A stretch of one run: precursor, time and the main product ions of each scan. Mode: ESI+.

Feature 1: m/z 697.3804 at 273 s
180.1026; 10
190.1225; 17
208.1333; 76
209.1365; 13
218.1178; 49
280.1174; 74
303.1708; 57
304.1751; 11
333.2174; 100
334.2227; 15
345.1810; 11
470.2671; 17
595.3501; 37
596.3481; 14

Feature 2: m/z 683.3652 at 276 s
126.0922; 6
192.1028; 10
194.1180; 33
204.1022; 12
220.0982; 10
248.0908; 5
266.1025; 100
267.1068; 17
268.1205; 5
293.1861; 7
303.1703; 27
304.1734; 5
319.2018; 19
391.1851; 14

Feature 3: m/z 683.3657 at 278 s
176.1075; 4
180.1021; 7
194.1174; 31
195.1242; 4
204.1027; 13
220.0973; 6
266.1021; 100
267.1070; 18
268.1093; 5
303.1710; 22
319.2018; 20
345.1795; 6
391.1863; 14
392.1902; 4

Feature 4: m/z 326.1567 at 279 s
121.0900; 5
124.0757; 6
126.0934; 9
138.0923; 9
180.1025; 100
181.1085; 6
194.0495; 5
222.0432; 30
223.0469; 9
224.0563; 7
240.0544; 27
241.0585; 8
258.0664; 9
287.1089; 6

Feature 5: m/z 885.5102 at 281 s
343.1653; 9
344.1691; 3
468.2514; 7
469.2508; 2
591.3188; 5
592.3182; 2
593.3351; 4
635.3452; 2
758.4129; 3
759.4179; 3
760.4273; 16
761.4324; 8
883.4948; 20
885.5125; 100

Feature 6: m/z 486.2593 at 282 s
126.0903; 13
180.1025; 18
286.1292; 11
301.1577; 12
329.1501; 15
345.1480; 16
346.1463; 26
359.1618; 32
361.1775; 66
362.1815; 14
426.2332; 16
452.2513; 11
484.3769; 20
486.2588; 100

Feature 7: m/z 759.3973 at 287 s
270.1494; 97
271.1533; 20
280.1341; 100
281.1355; 25
303.1718; 82
304.1759; 22
342.1325; 20
395.2348; 90
396.2369; 27
405.2215; 21
470.2654; 35
471.2727; 15
595.3511; 58
596.3488; 19

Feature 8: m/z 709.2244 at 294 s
126.0933; 6
180.1019; 9
252.0886; 5
290.1610; 5
301.1579; 6
303.1698; 10
470.2688; 13
471.2788; 7
582.2769; 14
595.3474; 9
596.3585; 7
644.0128; 5
707.3712; 31
709.2269; 100

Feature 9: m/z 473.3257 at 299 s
142.9378; 11
250.1817; 3
454.2902; 10
455.2636; 3
471.3108; 12
473.3230; 100

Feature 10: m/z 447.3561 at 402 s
135.1164; 4
147.1164; 6
151.0752; 4
159.1194; 3
255.2092; 20
273.2175; 4
447.3559; 100

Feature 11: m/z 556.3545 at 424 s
419.2039; 3
556.3517; 100

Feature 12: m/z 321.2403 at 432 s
181.0567; 2
321.2390; 100

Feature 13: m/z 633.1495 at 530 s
223.0620; 3
285.0135; 3
287.0077; 3
333.1203; 5
355.0648; 3
357.0714; 5
633.1513; 100

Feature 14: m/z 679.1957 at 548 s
142.9391; 67
160.9512; 4
164.9209; 6
264.8466; 20
369.3578; 7
511.2743; 4
536.5414; 100
537.5449; 26
538.5417; 12

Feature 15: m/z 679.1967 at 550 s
142.9381; 63
144.9452; 5
264.8428; 11
511.2749; 5
536.5401; 100
537.5418; 32
538.5140; 16
539.5197; 7
540.5257; 7

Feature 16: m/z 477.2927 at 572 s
147.1190; 5
184.8886; 10
253.0137; 5
253.0436; 100
254.0465; 15
307.1120; 5
309.1048; 58
310.1116; 17
363.1705; 4
365.1678; 39
366.1707; 12
415.3167; 4
421.2383; 3
461.2649; 5

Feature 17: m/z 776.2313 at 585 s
149.0439; 14
223.0636; 28
266.9961; 16
281.0505; 19
285.0096; 17
297.0820; 17
299.0655; 49
355.0706; 100
356.0680; 38
357.0663; 32
359.0258; 33
371.0938; 44
429.0882; 30
429.3312; 41

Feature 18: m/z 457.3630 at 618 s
184.8905; 13
457.3620; 100

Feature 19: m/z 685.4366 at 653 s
685.4368; 100

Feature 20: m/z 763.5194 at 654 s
101.0714; 100
102.0729; 18
158.9645; 9
216.9231; 11
226.9537; 18
227.9534; 5
701.5069; 7
702.5130; 7

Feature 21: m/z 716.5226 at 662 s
158.9650; 4
216.9250; 8
218.9196; 6
226.9536; 6
460.2799; 23
461.2906; 14
713.4396; 14
714.4567; 12
716.5184; 100

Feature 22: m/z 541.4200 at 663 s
90.9767; 7
256.2678; 4
287.1977; 100
288.2009; 26
299.1964; 11
499.2815; 4
538.3419; 8
539.2892; 5
539.3465; 4
541.4218; 86

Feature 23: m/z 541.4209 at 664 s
200.9515; 12
226.9572; 5
256.2612; 4
282.2923; 5
287.1957; 100
288.1985; 15
299.1989; 15
415.2891; 4
499.2766; 4
538.3405; 7
541.4203; 88

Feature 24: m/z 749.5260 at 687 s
216.9220; 7
226.9544; 5
419.2541; 14
420.2571; 3
703.5238; 100
704.5301; 55
705.5328; 15

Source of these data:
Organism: Homo sapiens
Instrument: maXis
Preparation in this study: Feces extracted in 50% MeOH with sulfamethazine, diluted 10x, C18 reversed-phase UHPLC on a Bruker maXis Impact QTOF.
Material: feces
Clinical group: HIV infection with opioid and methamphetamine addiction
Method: C18 RP-UHPLC, Bruker maXis Impact
Extract: 50% methanol
Treatment: no buffer
Data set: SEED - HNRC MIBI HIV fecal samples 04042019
